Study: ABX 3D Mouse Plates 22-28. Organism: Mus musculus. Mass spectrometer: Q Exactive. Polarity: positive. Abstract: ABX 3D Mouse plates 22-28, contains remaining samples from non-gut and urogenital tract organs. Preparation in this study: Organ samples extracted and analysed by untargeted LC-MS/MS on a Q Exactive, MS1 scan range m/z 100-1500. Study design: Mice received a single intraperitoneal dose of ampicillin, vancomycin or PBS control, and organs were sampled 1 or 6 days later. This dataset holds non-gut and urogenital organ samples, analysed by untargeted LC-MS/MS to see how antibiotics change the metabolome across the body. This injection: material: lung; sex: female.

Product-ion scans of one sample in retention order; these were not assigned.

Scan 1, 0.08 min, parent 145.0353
mass	RelativeIntensity
84.9598	12
97.0077	5
104.0088	4
121.9661	15
122.0193	100

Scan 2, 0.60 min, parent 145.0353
mass	RelativeIntensity
72.0811	6
84.9599	13
97.0079	6
104.0086	5
121.9662	10
122.0193	100

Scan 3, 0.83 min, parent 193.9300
mass	RelativeIntensity
58.0656	29
135.0441	100
170.9140	6
188.9246	13
193.9303	10

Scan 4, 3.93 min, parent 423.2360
mass	RelativeIntensity
57.0745	6
121.0626	7
158.8026	6
196.8486	6
243.7819	5
373.3623	6
401.1367	13
423.2379	100

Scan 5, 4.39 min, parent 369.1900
mass	RelativeIntensity
60.0112	4
81.0706	5
211.0649	5
229.0747	53
242.1119	5
247.0834	14
251.0960	10
267.1882	5
269.1070	53
287.1157	6
321.7553	6
333.1744	34
351.1849	28
369.1945	100

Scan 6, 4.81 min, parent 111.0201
mass	RelativeIntensity
70.9421	51
77.9989	27
83.0604	5
87.0041	100
88.0043	94
88.9524	16
89.0020	21
96.0092	6
97.0096	27
98.0073	7

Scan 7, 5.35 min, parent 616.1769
mass	RelativeIntensity
498.1501	17
557.1641	49
558.1675	9
616.1772	100

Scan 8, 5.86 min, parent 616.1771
mass	RelativeIntensity
59.0518	5
132.9227	6
183.0022	5
498.1498	14
557.1633	45
586.4832	6
616.1757	100

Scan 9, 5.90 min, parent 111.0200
mass	RelativeIntensity
70.9422	13
77.9990	10
78.9991	5
87.0042	45
88.0043	100
89.0020	21
97.0096	32
98.0073	7

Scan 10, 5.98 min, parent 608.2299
mass	RelativeIntensity
122.8911	4
135.9090	5
154.9411	7
171.8478	6
172.9529	11
184.0732	20
210.9685	8
367.1962	40
451.9764	5
503.1862	100

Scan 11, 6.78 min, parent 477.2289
mass	RelativeIntensity
136.9313	36
141.0274	5
154.9417	82
172.9525	77
190.9627	9
192.9577	5
210.9684	59
228.9783	35
232.0026	6
246.9892	9
341.2374	7
351.6523	7
459.2207	10
477.2289	100

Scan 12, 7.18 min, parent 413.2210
mass	RelativeIntensity
293.1785	56
311.1890	100
312.1925	8
329.2003	7
334.2053	5
367.2151	15
